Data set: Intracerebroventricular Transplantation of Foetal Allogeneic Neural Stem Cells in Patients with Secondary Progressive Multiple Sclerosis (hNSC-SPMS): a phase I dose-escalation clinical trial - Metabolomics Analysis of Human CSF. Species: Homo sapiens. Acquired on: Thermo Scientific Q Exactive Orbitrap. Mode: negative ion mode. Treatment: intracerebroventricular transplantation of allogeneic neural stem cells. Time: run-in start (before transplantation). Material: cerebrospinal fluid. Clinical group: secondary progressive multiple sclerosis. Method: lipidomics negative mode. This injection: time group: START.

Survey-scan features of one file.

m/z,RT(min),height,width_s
470.962,0.36,1.0e5,7
388.959,0.36,1.0e5,8
320.997,0.36,1.0e5,7
484.894,0.36,1.0e5,5
440.998,0.36,1.0e5,9
864.947,0.36,9.4e4,4
783.027,0.36,9.4e4,4
282.893,0.36,9.3e4,7
758.900,0.36,9.0e4,4
758.983,0.36,8.9e4,4
778.993,0.36,8.7e4,5
678.893,0.36,8.4e4,4
620.935,0.36,8.2e4,4
730.931,0.36,7.9e4,4
840.903,0.36,7.6e4,4
674.943,0.36,7.0e4,4
348.883,0.36,6.5e4,6
442.993,0.36,6.2e4,6
538.931,0.36,6.1e4,5
731.012,0.36,6.1e4,4
430.886,0.36,5.6e4,5
600.971,0.38,1.0e5,4
672.972,0.38,1.0e5,5
680.959,0.38,8.5e4,4
605.005,0.38,8.2e4,6
702.938,0.38,7.3e4,4
224.934,0.38,6.0e4,4
985.009,0.38,5.3e4,4
762.963,0.38,5.3e4,4
518.968,0.39,9.2e4,5
523.001,0.39,8.1e4,8
682.974,0.39,8.0e4,4
598.955,0.39,7.9e4,4
604.921,0.39,6.2e4,3
764.977,0.39,5.6e4,3
262.929,0.39,5.6e4,4
354.961,0.39,5.3e4,3
574.910,0.39,5.0e4,2
792.973,0.39,4.9e4,3
344.959,0.39,4.7e4,4
